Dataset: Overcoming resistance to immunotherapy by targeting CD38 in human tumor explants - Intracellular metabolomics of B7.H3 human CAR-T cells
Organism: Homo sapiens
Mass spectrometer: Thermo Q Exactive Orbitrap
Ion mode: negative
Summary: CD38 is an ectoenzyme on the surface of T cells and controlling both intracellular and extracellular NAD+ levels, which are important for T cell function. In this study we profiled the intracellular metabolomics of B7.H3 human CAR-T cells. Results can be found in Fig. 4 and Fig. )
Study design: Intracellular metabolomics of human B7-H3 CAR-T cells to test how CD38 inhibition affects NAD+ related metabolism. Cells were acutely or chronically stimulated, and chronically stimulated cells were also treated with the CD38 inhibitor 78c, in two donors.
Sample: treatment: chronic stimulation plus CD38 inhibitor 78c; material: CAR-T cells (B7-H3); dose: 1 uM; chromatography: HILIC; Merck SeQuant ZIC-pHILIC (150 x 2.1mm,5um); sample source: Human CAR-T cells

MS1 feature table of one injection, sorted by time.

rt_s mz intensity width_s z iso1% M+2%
666 311.061 1.7e5 16 - - -
667 335.156 4.4e5 12 - - -
667 346.055 3.3e5 20 - - -
667 365.016 2.6e5 12 - - -
667 735.984 1.9e5 15 - - -
669 135.024 1.2e6 9 - - -
669 278.056 4.0e5 15 - - -
669 311.989 2.9e5 10 - - -
669 328.936 2.0e5 10 - - -
669 321.026 1.9e5 27 - - -
670 402.994 6.5e5 10 - - -
670 171.139 2.3e5 72 - - -
670 101.060 1.8e5 37 - - -
671 307.047 1.4e6 15 1 15 -
671 279.052 1.3e6 20 1 10 -
671 306.051 6.1e5 12 - - -
671 282.019 3.1e5 10 - - -
671 422.792 2.2e5 13 - - -
671 795.055 2.2e5 8 - - -
671 390.953 1.7e5 16 - - -
672 88.988 1.5e6 9 - - -
672 95.980 1.5e6 151 - - -
672 75.009 1.1e6 34 - - -
672 452.992 5.6e5 10 - - -
672 105.757 4.6e5 14 - - -
672 445.003 4.4e5 10 - - -
672 423.258 2.1e5 16 - - -
672 696.991 1.9e5 8 - - -
673 379.032 1.5e6 20 1 15 -
673 350.041 8.1e5 19 - - -
673 474.974 6.1e5 13 - - -
673 689.006 4.4e5 10 - - -
673 378.036 4.3e5 16 - - -
673 161.026 4.2e5 24 - - -
673 99.008 4.2e5 8 - - -
673 534.968 2.7e5 13 - - -
673 667.023 2.5e5 10 - - -
673 244.970 2.3e5 24 - - -
673 466.986 2.0e5 15 - - -
673 427.028 1.7e5 8 - - -
674 135.025 1.2e6 20 - - -
674 480.981 4.9e5 24 - - -
674 172.985 1.9e5 28 - - -
676 157.011 1.5e6 28 - - -
676 134.047 9.1e5 36 - - -
676 479.107 3.2e5 19 - - -
676 72.993 2.6e5 15 - - -
676 227.201 1.8e5 27 - - -
677 135.034 1.3e6 17 - - -
677 135.019 1.9e5 15 - - -
677 392.027 1.9e5 10 - - -
677 306.939 1.8e5 13 - - -
678 309.991 1.0e6 28 - - -
678 200.019 8.3e5 17 - - -
678 338.072 5.4e5 15 - - -
678 96.985 3.0e5 224 - - -
678 134.988 2.4e5 16 - - -
678 381.047 1.9e5 26 - - -
679 335.073 3.0e5 14 - - -
679 313.019 2.8e5 16 - - -
680 321.046 4.2e5 10 - - -
680 311.990 3.2e5 21 - - -
680 352.040 3.0e5 21 - - -
680 362.050 2.8e5 10 - - -
680 394.031 1.9e5 14 - - -
680 333.057 1.8e5 13 - - -
681 206.988 3.9e5 33 - - -
681 143.107 2.7e5 319 - - -
682 135.945 2.9e5 36 - - -
682 94.977 2.1e5 14 - - -
682 496.955 1.9e5 24 - - -
682 510.949 1.8e5 28 - - -
684 387.969 7.1e5 21 - - -
684 247.045 2.2e5 14 - - -
684 509.058 1.8e5 14 - - -
684 255.014 1.7e5 18 - - -
685 259.022 9.1e5 12 - - -
685 179.019 3.2e5 15 - - -
685 267.035 2.7e5 16 - - -
685 467.044 1.7e5 9 - - -
685 256.045 1.7e5 11 - - -
686 238.007 5.4e5 35 - - -
686 432.091 3.2e5 13 - - -
686 249.061 2.3e5 15 - - -
686 287.040 1.8e5 29 - - -
687 96.977 8.7e5 12 - - -
687 145.014 3.5e5 33 - - -
687 135.038 2.4e5 14 - - -
687 417.058 1.8e5 7 - - -
687 425.080 1.7e5 8 - - -
688 201.051 8.6e5 12 1 9 -
688 293.051 4.8e5 28 - - -
688 421.006 3.6e5 15 - - -
688 270.025 2.9e5 13 - - -
688 429.087 2.9e5 12 - - -
688 363.037 2.7e5 20 - - -
688 194.996 2.5e5 42 - - -
688 290.970 1.8e5 29 - - -
690 118.998 7.9e5 5 - - -
690 241.011 4.8e5 11 - - -
690 315.984 2.0e5 29 - - -
690 413.020 2.0e5 18 - - -
692 316.980 9.0e5 28 - - -
692 341.072 4.8e5 11 1 16 -
693 161.009 6.5e5 21 - - -
693 263.040 2.6e5 32 - - -
693 185.045 2.0e5 16 - - -
693 94.984 1.8e5 29 - - -
694 170.009 3.0e5 22 - - -
694 206.030 2.4e5 14 - - -
694 227.030 1.9e5 20 - - -
695 334.009 6.6e5 8 - - -
695 271.056 2.5e5 12 - - -
695 334.046 1.9e5 13 - - -
697 257.030 9.7e5 13 1 12 -
697 335.042 6.7e5 16 1 12 -
697 289.067 4.7e5 11 - - -
697 177.986 3.7e5 12 - - -
697 378.926 2.8e5 13 - - -
697 242.030 2.8e5 13 - - -
697 365.016 2.5e5 9 - - -
697 263.021 2.5e5 9 - - -
697 72.993 2.4e5 9 - - -
697 73.029 2.3e5 19 - - -
697 183.041 2.1e5 20 - - -
697 256.959 1.7e5 12 - - -
698 178.982 1.4e6 12 - - -
698 222.972 7.6e5 12 - - -
698 299.953 4.1e5 12 - - -
698 215.019 2.4e5 20 - - -
698 301.948 1.7e5 11 - - -
699 252.982 2.7e5 13 - - -
699 221.975 1.8e5 12 - - -
701 135.025 4.4e5 11 - - -
701 291.035 3.9e5 16 - - -
701 282.993 3.8e5 21 - - -
702 263.051 1.1e6 11 1 10 -
702 219.062 8.5e5 11 - - -
702 235.045 6.8e5 27 - - -
702 194.905 4.0e5 16 - - -
702 276.931 3.4e5 39 - - -
702 451.072 3.1e5 15 1 25 -
702 301.020 2.9e5 14 - - -
702 367.051 2.1e5 22 - - -
702 360.970 1.8e5 20 - - -
704 265.056 7.0e5 11 1 11 -
704 336.898 5.1e5 33 - - -
704 246.025 2.8e5 11 - - -
704 294.993 1.8e5 36 - - -
705 309.046 4.1e5 12 - - -
705 291.088 2.6e5 13 - - -
705 220.936 1.8e5 23 - - -
705 154.998 1.8e5 14 - - -
706 173.957 3.7e5 47 - - -
706 317.062 3.1e5 12 - - -
706 315.035 2.1e5 12 - - -
706 372.970 1.8e5 26 - - -
707 477.068 3.3e5 12 1 18 -
707 343.030 2.9e5 14 - - -
707 461.057 2.0e5 15 - - -
707 320.895 1.9e5 22 - - -
708 258.920 8.2e5 37 - - -
708 313.019 6.8e5 14 1 10 -
708 162.960 3.1e5 26 - - -
708 381.078 2.3e5 14 - - -
708 228.931 1.8e5 26 - - -
709 305.051 1.3e6 11 1 13 -
709 187.024 5.7e5 12 - - -
709 468.958 4.6e5 8 1 24 -
709 85.029 4.1e5 13 - - -
709 416.977 1.7e5 8 - - -
711 389.984 1.3e6 8 - - -
711 157.014 7.4e5 11 - - -
711 269.013 5.0e5 9 - - -
711 113.024 4.9e5 14 - - -
711 340.930 3.9e5 8 - - -
711 231.014 3.3e5 12 - - -
711 319.030 3.0e5 27 - - -
711 201.051 2.3e5 18 - - -
711 168.981 2.2e5 11 - - -
711 194.939 2.2e5 30 - - -
711 251.003 2.2e5 9 - - -
711 279.035 1.9e5 16 - - -
711 292.891 1.9e5 36 - - -
711 310.901 1.8e5 29 - - -
711 235.026 1.7e5 14 - - -
712 362.084 1.4e6 14 1 14 -
712 204.014 4.1e5 13 - - -
712 174.004 2.6e5 13 - - -
712 150.962 2.4e5 5 - - -
712 398.967 2.1e5 19 - - -
712 154.014 1.7e5 11 - - -
712 166.975 1.7e5 7 - - -
713 301.067 4.3e5 12 - - -
713 142.014 1.8e5 12 - - -
714 229.082 3.6e5 12 - - -
714 247.006 1.9e5 6 - - -
715 363.068 3.8e5 22 - - -
715 303.999 3.6e5 8 - - -
715 384.937 2.3e5 22 - - -
715 400.983 1.8e5 6 - - -
716 304.995 1.4e6 8 1 12 -
716 308.072 7.7e5 13 2 24 -
716 321.007 3.5e5 9 - - -
716 504.927 3.3e5 20 1 20 -
716 158.009 2.2e5 14 - - -
716 320.006 2.0e5 8 - - -
716 384.988 1.9e5 13 - - -
718 306.014 1.0e6 9 - - -
718 96.977 1.0e6 32 - - -
718 211.971 9.8e5 19 - - -
718 611.146 7.5e5 13 1 24 15
718 233.010 4.9e5 11 - - -
718 289.000 4.2e5 11 - - -
718 614.149 4.1e5 9 1 21 28
718 149.954 3.4e5 11 - - -
718 402.995 3.1e5 12 - - -
718 272.942 2.7e5 16 - - -
718 216.939 2.5e5 13 - - -
718 238.950 2.3e5 9 - - -
718 588.074 2.2e5 12 - - -
718 393.923 2.1e5 19 - - -
718 178.983 1.9e5 12 - - -
718 306.570 1.8e5 7 - - -
719 305.062 1.4e6 12 1 17 -
719 281.960 1.4e6 8 - - -
719 264.946 1.3e6 8 - - -
719 226.931 1.1e6 8 - - -
719 221.938 1.0e6 11 - - -
719 314.945 9.9e5 16 1 12 10
719 131.998 7.6e5 9 - - -
719 202.941 6.2e5 12 - - -
719 263.021 5.6e5 9 - - -
719 114.984 4.9e5 15 - - -
719 203.983 4.8e5 8 - - -
719 402.925 3.2e5 9 - - -
719 454.871 3.0e5 8 - - -
719 144.945 2.9e5 11 - - -
719 186.969 2.5e5 8 - - -
719 639.135 2.1e5 16 - - -
719 277.000 2.1e5 9 - - -
719 235.972 2.0e5 11 - - -
719 504.943 1.9e5 16 - - -
719 332.956 1.9e5 13 - - -
719 432.984 1.8e5 11 - - -
720 192.961 1.6e6 14 - - -
720 300.913 1.3e6 8 - - -
720 138.987 1.2e6 20 - - -
720 88.985 8.9e5 11 - - -
720 272.935 8.7e5 16 - - -
720 88.991 7.1e5 12 - - -
720 313.949 6.0e5 14 - - -
720 128.968 5.1e5 11 - - -
720 244.971 4.2e5 11 - - -
720 191.965 3.9e5 13 - - -
720 263.949 3.4e5 7 - - -
720 120.977 3.3e5 16 - - -
720 322.949 3.0e5 12 - - -
720 400.926 2.3e5 14 - - -
720 594.925 2.3e5 11 1 44 -
720 306.925 2.3e5 11 - - -
720 308.953 2.2e5 8 - - -
720 261.005 1.7e5 13 - - -
721 236.968 4.2e5 8 - - -
721 536.897 3.2e5 13 - - -
721 350.912 2.9e5 22 - - -
721 410.933 1.9e5 18 - - -
721 128.980 1.7e5 16 - - -
722 95.980 1.4e6 60 - - -
722 312.942 1.3e6 13 - - -
722 271.937 1.2e6 19 - - -
722 88.985 8.5e5 11 - - -
722 424.919 8.2e5 13 1 12 -
722 197.957 5.6e5 23 - - -
722 88.992 3.6e5 12 - - -
722 440.893 2.5e5 12 - - -
722 288.932 2.4e5 13 - - -
722 251.961 2.4e5 19 - - -
722 126.944 2.0e5 14 - - -
723 391.926 4.7e5 19 - - -
723 201.968 2.0e5 15 - - -
723 88.966 1.8e5 12 - - -
725 392.923 1.0e6 20 - - -
725 290.953 8.5e5 20 - - -
725 347.920 8.2e5 21 - - -
725 470.900 6.8e5 20 - - -
725 426.893 4.7e5 20 1 25 -
725 391.032 4.6e5 13 1 18 -
725 648.875 4.1e5 13 - - -
725 469.903 3.7e5 20 - - -
725 137.991 2.8e5 21 - - -
725 664.849 2.8e5 8 - - -
725 390.036 1.8e5 13 - - -
725 244.928 1.7e5 14 - - -
726 444.904 1.1e6 21 1 23 32
726 442.016 3.3e5 13 - - -
726 199.953 2.9e5 23 - - -
727 150.962 3.2e5 12 - - -
727 370.898 1.7e5 8 - - -
728 443.907 2.7e5 21 - - -
728 471.900 1.8e5 21 - - -
729 96.977 8.5e5 13 - - -
729 340.930 3.4e5 18 - - -
729 208.937 2.6e5 8 - - -
731 351.037 1.7e5 13 - - -
732 217.035 1.0e6 12 1 13 -
732 118.942 5.6e5 11 - - -
732 262.953 4.3e5 15 - - -
732 218.944 1.9e5 9 - - -
733 133.014 1.3e6 19 - - -
733 293.051 8.9e5 12 1 12 -
733 272.040 8.6e5 12 1 14 -
733 99.009 6.2e5 12 - - -
733 138.970 5.1e5 9 - - -
733 275.040 4.3e5 12 - - -
733 140.983 3.9e5 38 - - -
733 216.909 3.5e5 8 - - -
733 252.914 2.7e5 7 - - -
733 231.014 2.6e5 32 - - -
733 98.956 1.9e5 7 - - -
734 233.030 5.0e5 32 - - -
736 450.947 1.1e6 15 1 23 -
736 85.029 3.9e5 19 - - -
736 449.951 3.0e5 15 - - -
738 481.976 7.9e5 14 1 12 -
738 338.988 4.6e5 15 - - -
740 116.983 1.0e6 15 - - -
740 87.009 8.9e5 28 - - -
740 251.469 1.9e5 13 - - -
741 170.993 7.7e5 17 1 6 -
741 191.027 4.3e5 15 - - -
741 257.924 2.8e5 268 - - -
742 95.980 1.1e6 140 - - -
742 177.004 7.8e5 22 1 6 -
742 387.056 5.3e5 18 1 19 -
744 116.983 1.2e6 4 - - -
744 100.986 7.1e5 9 - - -
744 127.003 6.6e5 21 - - -
744 216.981 1.7e5 13 - - -
745 205.035 2.0e5 19 - - -
746 207.014 9.1e5 14 1 8 -
746 310.988 9.0e5 13 1 7 -
746 163.025 8.1e5 18 - - -
746 388.965 6.1e5 12 1 17 -
746 194.939 2.7e5 264 - - -
746 309.992 2.4e5 12 - - -
747 215.019 2.2e5 27 - - -
748 358.955 3.4e5 24 1 15 -
748 280.977 3.4e5 20 - - -
748 360.068 2.2e5 12 - - -
748 391.051 2.0e5 31 - - -
749 365.036 6.3e5 13 1 16 -
749 361.052 2.2e5 13 - - -
749 199.024 1.9e5 21 - - -
751 277.056 5.7e5 15 - - -
751 103.999 1.7e5 59 - - -
752 145.014 3.6e5 25 - - -
752 181.014 2.8e5 15 - - -
752 307.030 1.9e5 30 - - -
752 201.040 1.9e5 31 - - -
753 261.025 1.6e6 13 1 12 -
753 381.048 6.1e5 12 1 15 -
753 337.041 4.0e5 14 1 15 16
753 169.014 2.6e5 44 - - -
753 245.030 1.9e5 19 - - -
753 468.958 1.8e5 30 - - -
754 142.998 4.1e5 28 - - -
754 335.061 3.6e5 58 - - -
754 453.088 3.0e5 38 - - -
754 161.009 2.8e5 44 - - -
754 197.009 1.9e5 20 - - -
755 382.062 2.6e5 12 - - -
757 363.037 2.5e5 20 - - -
757 206.030 1.8e5 14 - - -
759 247.009 2.4e5 13 - - -
759 124.988 2.2e5 24 - - -
759 208.934 1.9e5 28 - - -
760 175.024 1.5e6 13 1 6 -
761 358.041 4.1e5 14 1 20 -
761 349.041 2.5e5 19 - - -
761 170.997 2.0e5 31 - - -
762 194.905 1.2e6 28 - - -
762 331.030 7.3e5 24 - - -
762 272.883 5.8e5 28 - - -
762 135.945 3.4e5 29 - - -
762 310.902 3.1e5 34 - - -
762 291.035 2.9e5 30 - - -
762 273.025 2.5e5 26 - - -
762 195.905 2.4e5 27 - - -
762 164.056 2.2e5 52 - - -
762 301.020 2.1e5 15 - - -
762 263.040 1.9e5 27 - - -
764 303.035 2.3e5 24 - - -
765 361.041 1.9e5 19 - - -
766 354.960 2.2e5 11 - - -
767 154.965 4.1e5 15 - - -
767 318.023 2.3e5 13 - - -
767 185.009 2.0e5 27 - - -
767 276.982 1.8e5 12 - - -
768 115.999 2.4e5 56 - - -
